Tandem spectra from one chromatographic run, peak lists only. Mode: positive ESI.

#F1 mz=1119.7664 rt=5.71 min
|m/z|intensidad %|
|:-:|:-:|
|186.1132|26.1|
|227.1730|15.9|
|283.2061|16.9|
|284.2058|10.6|
|299.1968|18.6|
|300.2010|10.2|
|396.2871|14.5|
|412.2823|100.0|
|413.2848|39.6|
|450.2953|16.9|
|451.3093|13.3|
|481.3261|12.0|
|522.3768|10.2|
|525.3604|13.3|
|563.3769|34.1|
|564.3802|14.5|
|565.3836|17.1|
|578.3853|30.2|
|579.3926|14.9|
|622.4229|12.9|
|676.4517|19.0|
|691.4734|18.0|
|692.3101|14.1|
|745.9451|10.8|
|749.5111|19.6|
|750.5211|14.7|
|842.5601|11.4|
|933.6409|18.0|
|1024.6586|13.7|
|1102.7511|36.5|
|1103.7389|19.8|
|1103.7688|21.6|
|1104.7587|16.3|
|1115.7252|12.5|
|1116.7661|19.0|
|1117.7695|11.2|

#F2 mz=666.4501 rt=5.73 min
|m/z|intensidad %|
|:-:|:-:|
|115.0561|2.0|
|157.1031|2.4|
|163.1109|2.7|
|167.0809|2.7|
|180.0085|2.1|
|191.1033|2.1|
|199.1463|3.5|
|203.1431|3.4|
|247.1705|2.2|
|250.1765|2.1|
|255.1802|2.1|
|313.6832|2.4|
|335.1556|2.1|
|357.1469|3.1|
|437.9202|2.1|
|455.3233|3.0|
|510.3484|3.4|
|513.3400|2.4|
|514.3389|2.3|
|524.1212|2.1|
|565.3662|2.7|
|566.3739|2.7|
|604.4092|3.1|
|606.4360|3.6|
|634.2554|2.7|
|634.4281|8.1|
|635.4295|2.9|
|636.4433|7.4|
|637.4548|4.5|
|638.4617|2.4|
|663.0958|2.0|
|663.4012|4.4|
|663.9028|2.1|
|664.0959|3.0|
|664.3964|2.9|
|666.4550|100.0|

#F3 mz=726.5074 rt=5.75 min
|m/z|intensidad %|
|:-:|:-:|
|109.0607|0.6|
|127.0773|0.6|
|155.1152|0.6|
|161.0993|0.7|
|179.1370|0.5|
|327.2255|0.8|
|341.1057|0.9|
|346.2027|0.6|
|364.2785|0.5|
|412.2819|0.6|
|429.7679|0.6|
|445.2465|0.6|
|462.1954|0.6|
|472.3211|0.7|
|498.3447|0.7|
|513.3542|0.6|
|541.3821|0.7|
|557.3616|0.7|
|567.3636|1.0|
|567.8332|0.6|
|570.8458|1.0|
|571.3751|1.2|
|574.3630|0.6|
|575.3262|0.6|
|597.3987|0.8|
|639.3998|0.6|
|680.6125|0.6|
|692.4785|1.4|
|693.4785|0.7|
|694.4907|0.9|
|695.4947|1.1|
|696.5051|0.8|
|697.4971|0.9|
|713.4680|0.6|
|724.4960|13.0|
|726.5124|100.0|

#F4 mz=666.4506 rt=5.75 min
|m/z|intensidad %|
|:-:|:-:|
|135.0793|3.8|
|137.0970|3.1|
|140.1120|2.3|
|230.1433|2.3|
|231.1642|2.7|
|273.1863|3.0|
|279.1978|1.9|
|280.1900|2.3|
|281.1954|1.9|
|306.2010|3.4|
|357.1473|2.2|
|363.1596|2.6|
|401.2866|2.8|
|405.0695|2.4|
|426.0892|1.8|
|441.2952|1.8|
|478.3357|3.8|
|497.3667|3.0|
|518.3082|3.3|
|520.3679|2.3|
|604.4232|2.4|
|606.4376|2.1|
|618.7442|2.5|
|621.3640|2.2|
|625.1265|3.5|
|634.4277|4.5|
|635.4296|2.8|
|636.4418|10.5|
|637.4569|2.8|
|663.0995|3.0|
|663.3943|4.8|
|663.8892|3.3|
|664.0891|2.2|
|664.4016|2.8|
|664.8741|1.8|
|666.4550|100.0|

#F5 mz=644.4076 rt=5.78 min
|m/z|intensidad %|
|:-:|:-:|
|100.1126|48.3|
|146.1180|16.1|
|150.0895|15.1|
|183.1494|14.9|
|198.1125|15.6|
|199.1469|13.9|
|268.1776|26.3|
|284.1889|20.0|
|284.6949|18.6|
|285.1987|13.6|
|295.2015|20.7|
|296.2030|13.9|
|308.1992|22.7|
|311.1975|25.0|
|315.2275|24.9|
|325.7091|60.5|
|326.2127|24.9|
|341.7176|19.2|
|343.2224|21.7|
|376.2433|15.2|
|426.7924|14.6|
|440.7932|31.2|
|504.3446|13.9|
|535.3470|28.4|
|555.8737|31.4|
|567.3674|19.9|
|568.3759|15.1|
|577.8597|14.8|
|592.8804|60.2|
|593.3762|37.2|
|593.8846|19.3|
|628.3997|61.9|
|628.8956|55.5|
|629.3973|32.1|
|641.3909|21.2|
|644.4122|100.0|

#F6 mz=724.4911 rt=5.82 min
|m/z|intensidad %|
|:-:|:-:|
|131.0855|7.6|
|134.0993|7.3|
|137.0929|5.0|
|186.1118|4.8|
|193.0829|5.0|
|207.1201|4.7|
|213.1272|4.9|
|219.1002|5.0|
|221.1510|8.3|
|228.1560|6.1|
|269.1805|5.0|
|327.2311|10.8|
|334.1328|4.9|
|335.1588|4.9|
|355.1274|5.6|
|361.1305|5.2|
|379.1212|15.1|
|385.2437|4.9|
|387.2136|5.0|
|387.2443|5.0|
|412.2912|5.6|
|463.6967|5.0|
|497.3430|6.1|
|524.2025|5.0|
|557.3620|11.7|
|570.8587|10.1|
|571.3550|5.0|
|571.8574|7.9|
|655.4404|5.0|
|691.2955|6.6|
|692.4713|8.0|
|694.4869|11.4|
|695.4862|5.0|
|711.4553|7.8|
|714.4148|6.1|
|724.4943|100.0|

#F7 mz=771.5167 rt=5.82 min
|m/z|intensidad %|
|:-:|:-:|
|142.0868|6.9|
|158.1216|7.0|
|221.1539|6.9|
|378.2377|9.0|
|387.8244|7.7|
|399.1805|6.7|
|407.2859|5.3|
|412.2902|6.6|
|557.3760|4.7|
|566.3258|7.7|
|584.1797|7.5|
|614.4271|6.9|
|615.3962|7.5|
|629.4265|10.4|
|726.4992|5.9|
|769.5367|7.6|
|771.5219|100.0|

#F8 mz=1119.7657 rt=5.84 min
|m/z|intensidad %|
|:-:|:-:|
|186.1126|29.8|
|225.1573|6.6|
|227.1770|6.8|
|283.1984|8.4|
|296.1996|7.2|
|338.2453|9.3|
|409.2740|12.8|
|412.2811|100.0|
|413.2794|34.4|
|414.2863|9.2|
|451.2988|8.0|
|492.3224|8.9|
|522.3486|9.9|
|525.3713|12.6|
|563.3735|6.6|
|570.8423|11.7|
|578.3868|21.4|
|623.4232|8.6|
|676.4656|10.7|
|691.4734|18.5|
|692.4739|10.1|
|693.4832|6.6|
|698.7402|9.2|
|749.5137|40.6|
|750.5103|13.4|
|776.2650|7.5|
|934.6328|6.9|
|1024.6619|7.1|
|1100.7524|8.6|
|1102.7424|36.5|
|1103.7540|14.9|
|1104.7513|17.0|
|1105.7679|9.6|
|1116.7777|7.8|
|1117.7380|11.9|
|1117.8158|10.1|

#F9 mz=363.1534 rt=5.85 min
|m/z|intensidad %|
|:-:|:-:|
|107.0572|5.8|
|117.0872|5.5|
|159.0784|5.7|
|192.1048|3.8|
|229.0857|4.7|
|233.1336|5.9|
|299.2047|3.9|
|361.1388|10.6|
|361.2329|10.4|
|363.1544|100.0|

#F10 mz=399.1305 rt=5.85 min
|m/z|intensidad %|
|:-:|:-:|
|105.0694|6.4|
|109.1002|5.8|
|135.0794|7.3|
|157.1012|7.1|
|159.8947|8.7|
|161.0637|8.6|
|161.0934|5.6|
|191.1056|27.1|
|198.0799|7.8|
|270.1733|7.8|
|293.1561|7.9|
|328.6911|7.8|
|328.8642|10.5|
|343.2238|5.6|
|357.1490|5.4|
|363.1541|18.2|
|364.1623|5.8|
|365.3099|11.0|
|379.1183|9.7|
|383.3313|15.0|
|384.3389|5.4|
|388.8786|8.5|
|397.2806|5.1|
|397.3719|9.3|
|399.1320|100.0|

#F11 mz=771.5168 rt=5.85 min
|m/z|intensidad %|
|:-:|:-:|
|105.0704|3.2|
|113.0594|3.1|
|204.1418|3.3|
|221.1504|2.5|
|227.0758|4.2|
|228.0855|1.9|
|396.1206|3.3|
|412.2655|3.0|
|497.3360|2.0|
|500.3360|2.2|
|527.3491|5.4|
|557.3602|3.3|
|558.3785|2.1|
|571.3775|4.0|
|585.8633|3.2|
|599.3920|3.5|
|614.9465|2.6|
|615.4111|15.4|
|616.4048|4.7|
|617.4215|2.1|
|629.4163|3.2|
|631.4242|2.3|
|739.5003|2.0|
|768.5102|2.8|
|768.5563|2.3|
|769.4775|3.2|
|771.5192|100.0|

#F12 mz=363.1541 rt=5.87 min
|m/z|intensidad %|
|:-:|:-:|
|133.0971|4.6|
|155.0457|4.9|
|173.0983|3.6|
|192.1097|3.4|
|267.1776|4.5|
|271.1354|4.5|
|291.1710|4.7|
|317.2144|3.1|
|327.2254|4.9|
|360.2450|7.9|
|361.2330|14.8|
|363.1559|100.0|

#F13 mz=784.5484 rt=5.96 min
|m/z|intensidad %|
|:-:|:-:|
|133.0650|1.8|
|133.1066|1.3|
|137.0954|1.9|
|155.0818|1.7|
|205.1426|1.2|
|235.1301|2.6|
|279.1585|1.7|
|415.2993|1.1|
|441.2601|1.7|
|470.8639|1.8|
|541.3424|1.4|
|616.8062|1.7|
|629.4169|2.0|
|655.4339|1.6|
|708.4537|1.1|
|713.4749|2.1|
|724.4971|1.1|
|739.4908|1.3|
|750.5276|1.5|
|782.4100|2.1|
|782.5343|10.7|
|784.5549|100.0|

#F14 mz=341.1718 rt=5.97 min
|m/z|intensidad %|
|:-:|:-:|
|105.0689|5.9|
|107.0456|5.2|
|118.0763|4.7|
|131.0811|8.1|
|133.0638|14.7|
|135.0789|21.3|
|137.0939|7.4|
|144.0513|4.7|
|145.0637|5.9|
|152.0834|6.4|
|159.0810|4.2|
|161.0936|9.4|
|164.0789|5.9|
|169.0429|6.3|
|173.0952|13.9|
|191.1063|100.0|
|192.1098|12.9|
|193.1149|5.5|
|213.0905|4.9|
|269.1210|8.2|
|277.1863|7.3|
|325.1481|12.5|
|339.1994|6.4|
|341.1716|18.9|

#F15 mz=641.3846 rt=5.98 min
|m/z|intensidad %|
|:-:|:-:|
|100.1116|83.4|
|128.1100|30.8|
|146.1127|29.5|
|150.0898|31.5|
|198.1121|30.5|
|199.1455|29.9|
|200.1494|35.4|
|211.1447|30.8|
|216.1266|29.2|
|251.1423|31.5|
|268.1777|37.7|
|284.1889|53.2|
|308.1942|100.0|
|311.1977|48.4|
|325.7125|40.9|
|326.2179|31.5|
|341.7186|42.5|
|343.2167|87.6|
|410.7877|31.2|
|434.2873|32.5|
|438.2919|81.8|
|440.7857|36.4|
|535.3466|29.2|
|555.8654|50.0|
|567.3704|44.5|
|568.3814|40.3|
|576.8675|33.1|
|577.3658|45.1|
|592.8763|82.8|
|593.3815|64.3|
|593.8882|29.9|
|628.4006|79.2|
|628.8990|29.5|
|637.4027|29.9|
|637.9008|45.8|
|639.4056|35.4|

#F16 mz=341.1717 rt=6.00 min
|m/z|intensidad %|
|:-:|:-:|
|77.9944|2.4|
|86.1226|2.5|
|105.0705|5.3|
|106.8721|2.5|
|107.0479|6.2|
|107.0861|2.3|
|129.0736|2.3|
|132.0552|2.3|
|133.0649|12.0|
|135.0805|18.3|
|145.0631|2.3|
|145.1004|4.6|
|147.0800|3.2|
|151.8186|2.3|
|161.0941|4.3|
|173.0961|15.1|
|174.1003|3.3|
|180.0670|2.3|
|188.1270|2.2|
|191.1071|100.0|
|192.1102|11.4|
|213.0855|5.2|
|277.1806|4.6|
|303.1701|2.4|
|305.1528|2.4|
|323.1573|4.0|
|323.1958|2.8|
|325.1428|8.2|
|326.1457|3.9|
|339.1943|2.4|
|341.1737|10.8|

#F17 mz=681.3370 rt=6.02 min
|m/z|intensidad %|
|:-:|:-:|
|105.0683|8.4|
|107.0481|10.7|
|133.0636|33.6|
|134.0698|11.2|
|135.0805|52.3|
|136.0847|7.8|
|144.0613|6.8|
|145.0666|7.1|
|147.0824|10.6|
|159.0807|9.4|
|163.0714|7.9|
|169.1333|6.4|
|173.0949|100.0|
|174.0982|12.7|
|175.1098|20.5|
|189.0892|15.8|
|191.1069|90.8|
|192.1083|16.3|
|209.1173|22.5|
|210.1175|6.4|
|247.1293|14.5|
|248.1338|6.8|
|267.1366|14.3|
|305.1523|13.2|
|321.1469|6.8|
|323.1601|10.6|
|324.1675|6.5|
|329.1672|6.2|
|338.2625|8.6|
|339.1927|6.6|
|341.1750|5.9|
|363.1537|8.2|
|531.2775|6.4|
|663.3349|22.2|
|664.3344|6.7|
|681.3413|97.6|

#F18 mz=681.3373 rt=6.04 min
|m/z|intensidad %|
|:-:|:-:|
|105.0685|7.2|
|107.0477|5.3|
|131.0492|6.6|
|133.0641|27.7|
|134.0685|6.9|
|135.0804|52.1|
|136.0838|6.4|
|145.0634|10.5|
|145.1011|6.9|
|147.0803|6.8|
|159.0792|5.9|
|161.0976|5.2|
|171.0811|5.1|
|173.0956|100.0|
|174.0996|9.0|
|175.1109|4.2|
|176.1135|4.2|
|189.0903|10.5|
|191.1064|73.7|
|192.1112|6.9|
|209.1173|9.2|
|247.1325|14.9|
|267.1374|13.7|
|305.1523|8.7|
|321.1545|9.8|
|323.1656|14.0|
|338.2280|5.9|
|338.2637|5.1|
|341.1712|7.8|
|363.1575|4.2|
|381.2078|5.7|
|531.2753|10.8|
|663.3298|15.3|
|663.3954|6.0|
|664.3347|5.5|
|681.3427|53.7|

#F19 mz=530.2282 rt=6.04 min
|m/z|intensidad %|
|:-:|:-:|
|52.9843|7.1|
|135.0801|30.9|
|143.0891|8.2|
|145.1065|7.0|
|161.0946|14.4|
|173.0956|16.4|
|184.0654|10.7|
|187.0689|11.1|
|189.0238|14.3|
|190.0657|9.7|
|191.1058|100.0|
|192.1149|8.3|
|193.0707|20.4|
|195.0640|7.1|
|196.0737|9.6|
|199.0715|19.3|
|207.0326|13.1|
|225.0440|17.0|
|251.1643|7.5|
|285.1130|7.2|
|293.1047|15.8|
|296.1641|7.0|
|314.1412|7.3|
|332.1239|10.0|
|341.1042|8.3|
|345.1436|17.7|
|350.1047|6.7|
|360.1481|17.6|
|360.6503|16.2|
|371.1083|8.3|
|379.1215|40.4|
|380.1250|13.7|
|381.1355|7.5|
|397.1306|11.3|
|472.8110|8.4|
|509.3469|6.9|

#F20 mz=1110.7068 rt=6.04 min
|m/z|intensidad %|
|:-:|:-:|
|188.1190|3.2|
|283.1931|3.6|
|363.1576|5.2|
|412.2762|4.1|
|413.2837|3.9|
|414.2909|4.6|
|589.8097|3.2|
|663.3773|4.4|
|691.3041|4.6|
|724.4842|8.6|
|841.3805|4.9|
|1089.7155|3.5|
|1106.6851|3.3|
|1108.7042|7.1|
|1110.7128|100.0|

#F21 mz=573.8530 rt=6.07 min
|m/z|intensidad %|
|:-:|:-:|
|124.0752|3.8|
|158.1182|4.5|
|168.1008|4.7|
|186.1132|20.0|
|236.1119|3.7|
|281.1887|7.3|
|282.1890|5.3|
|306.1450|3.7|
|330.7223|4.0|
|340.6905|4.4|
|343.7184|3.9|
|344.2067|5.8|
|346.2086|10.2|
|346.7193|3.9|
|347.2170|3.5|
|380.2383|11.9|
|394.2370|3.6|
|414.7784|3.7|
|415.7551|10.5|
|421.7504|6.5|
|423.7485|3.9|
|439.2917|3.6|
|464.3018|3.7|
|478.8127|3.6|
|483.2960|3.6|
|486.2899|8.1|
|488.2766|3.6|
|491.2951|5.3|
|521.3248|6.7|
|570.8510|100.0|
|570.9371|6.3|
|571.3526|50.0|
|571.4456|3.6|
|571.8539|41.1|
|572.0613|3.8|
|573.8566|25.9|

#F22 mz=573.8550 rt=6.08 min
|m/z|intensidad %|
|:-:|:-:|
|158.1168|12.4|
|168.1028|9.7|
|183.1167|5.0|
|186.1117|10.8|
|281.1892|6.2|
|282.1945|3.2|
|316.6825|5.6|
|330.2126|8.3|
|344.2168|5.5|
|345.2129|3.5|
|346.2140|4.9|
|365.7303|5.8|
|366.7112|3.5|
|380.2338|5.3|
|393.7489|5.6|
|394.2353|6.3|
|403.7430|3.6|
|410.1882|4.0|
|415.7452|4.7|
|421.7448|3.2|
|438.7506|3.1|
|439.2423|4.0|
|486.2961|8.2|
|486.8121|3.6|
|489.2819|4.6|
|492.8120|4.0|
|520.8160|4.7|
|521.3297|4.7|
|521.8305|3.3|
|563.8480|3.7|
|570.4647|3.3|
|570.8513|100.0|
|571.2780|4.2|
|571.3531|69.5|
|571.8544|37.1|
|573.8577|27.0|

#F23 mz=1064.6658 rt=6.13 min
|m/z|intensidad %|
|:-:|:-:|
|343.1690|0.7|
|358.1282|0.6|
|540.8138|1.2|
|556.1206|0.6|
|589.8327|0.5|
|650.4379|0.5|
|662.4459|0.6|
|672.2629|0.6|
|841.4284|0.6|
|917.4200|0.6|
|1036.6741|0.8|
|1043.6852|1.1|
|1044.6946|0.6|
|1064.6711|100.0|

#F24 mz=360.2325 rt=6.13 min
|m/z|intensidad %|
|:-:|:-:|
|131.0847|9.6|
|135.0774|9.6|
|145.1043|6.1|
|151.0635|5.7|
|191.1046|18.2|
|358.2055|8.2|
|360.2325|100.0|

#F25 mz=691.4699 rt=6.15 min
|m/z|intensidad %|
|:-:|:-:|
|100.1090|5.2|
|128.1036|6.2|
|137.0976|11.9|
|156.0998|12.1|
|157.1081|4.9|
|183.1499|38.5|
|193.1340|8.2|
|195.1445|5.6|
|197.1648|7.1|
|211.1431|40.8|
|212.1432|5.9|
|221.0520|6.1|
|225.1615|7.7|
|227.0878|7.3|
|279.1949|6.1|
|281.1887|6.3|
|283.1976|5.9|
|286.1043|5.2|
|297.2046|5.9|
|312.2184|5.2|
|315.6620|7.4|
|321.2605|4.7|
|325.1736|10.8|
|327.2335|6.7|
|338.2435|35.2|
|375.2107|6.4|
|376.2521|9.5|
|409.2775|11.8|
|410.2906|7.4|
|415.3038|8.0|
|419.2608|7.1|
|492.2695|7.6|
|502.1499|7.1|
|671.1444|7.7|
|691.4750|100.0|

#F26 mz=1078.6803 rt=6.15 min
|m/z|intensidad %|
|:-:|:-:|
|114.0597|3.3|
|168.1028|3.5|
|186.1060|2.4|
|267.1742|3.0|
|395.2677|2.3|
|396.2755|2.3|
|398.2697|2.3|
|589.4600|3.0|
|679.4896|2.1|
|729.4488|2.3|
|760.5168|3.0|
|1056.6775|4.2|
|1057.7030|5.3|
|1058.7096|2.3|
|1078.6859|100.0|

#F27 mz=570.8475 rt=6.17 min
|m/z|intensidad %|
|:-:|:-:|
|157.1395|4.9|
|158.1158|11.7|
|168.1041|7.4|
|171.1496|4.9|
|186.1120|28.2|
|187.1136|3.9|
|281.1867|12.1|
|282.1964|4.8|
|296.1783|5.7|
|317.6883|4.0|
|330.2133|4.6|
|330.6815|3.9|
|344.2098|6.3|
|346.2057|6.8|
|346.7083|7.1|
|353.2042|4.1|
|365.7387|4.8|
|380.2362|9.5|
|380.7384|4.0|
|381.2365|5.4|
|392.1815|3.9|
|394.2400|8.4|
|394.7326|6.6|
|403.2387|4.5|
|412.2772|6.2|
|415.7545|14.3|
|421.7592|6.2|
|438.7608|4.7|
|446.2916|4.3|
|464.3001|7.7|
|486.2950|6.8|
|506.3016|5.0|
|520.8271|5.0|
|521.3257|4.1|
|569.3185|4.0|
|570.8504|100.0|

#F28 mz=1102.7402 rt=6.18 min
|m/z|intensidad %|
|:-:|:-:|
|156.1039|4.4|
|158.1200|2.2|
|168.1006|3.1|
|186.1120|22.3|
|187.1146|2.8|
|225.1599|2.2|
|245.1878|2.2|
|281.1880|2.5|
|283.2020|2.1|
|296.1971|2.8|
|299.1967|6.2|
|312.2349|2.3|
|338.2466|3.7|
|396.2457|3.4|
|398.2655|2.2|
|409.2795|2.7|
|412.2809|100.0|
|413.2832|20.6|
|414.2829|6.7|
|525.3633|5.3|
|578.3904|31.1|
|579.3925|9.9|
|622.4130|2.7|
|623.4224|2.4|
|691.4731|14.0|
|692.4786|6.9|
|693.4813|2.6|
|749.5173|22.8|
|750.5233|5.2|
|820.5493|2.5|
|933.6407|6.5|
|934.6467|3.1|
|1102.7496|14.5|

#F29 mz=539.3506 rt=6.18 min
|m/z|intensidad %|
|:-:|:-:|
|151.1160|6.5|
|155.0679|5.7|
|193.0798|6.0|
|194.0891|4.3|
|199.0545|9.2|
|237.1795|5.5|
|257.1886|7.3|
|293.1699|6.6|
|323.1490|6.9|
|325.1613|58.2|
|326.1658|4.4|
|336.1975|7.3|
|407.2770|4.7|
|425.2318|6.8|
|448.7487|7.1|
|497.1458|4.3|
|498.4988|5.2|
|507.2407|5.2|
|514.3365|7.0|
|522.3373|4.2|
|537.3409|27.1|
|537.4086|5.7|
|539.3545|100.0|

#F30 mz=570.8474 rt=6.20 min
|m/z|intensidad %|
|:-:|:-:|
|158.1163|6.1|
|168.1016|10.1|
|169.1358|3.9|
|186.1115|16.2|
|281.1875|10.6|
|296.1760|4.7|
|330.2110|7.6|
|340.1912|4.4|
|344.2156|7.0|
|346.2100|8.2|
|346.7127|4.4|
|353.2154|5.1|
|365.1706|3.7|
|365.7321|5.8|
|366.2290|4.0|
|380.2343|8.2|
|380.7470|4.2|
|388.7332|5.1|
|393.7394|9.4|
|394.2345|10.4|
|394.7416|9.0|
|395.2495|3.8|
|402.2040|3.8|
|410.1957|3.8|
|412.2868|5.7|
|414.2838|4.2|
|415.7548|7.5|
|416.2557|11.4|
|421.7588|4.1|
|439.2574|4.2|
|483.7871|4.3|
|486.2996|3.7|
|486.7953|4.6|
|520.8229|9.8|
|521.3295|8.2|
|570.8492|100.0|

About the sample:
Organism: Cyanobacteria
Mass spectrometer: maXis
Preparation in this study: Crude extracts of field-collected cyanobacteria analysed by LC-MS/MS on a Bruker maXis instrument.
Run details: material: field-collected marine cyanobacteria crude extract; method: maXis LC-MS/MS
Study: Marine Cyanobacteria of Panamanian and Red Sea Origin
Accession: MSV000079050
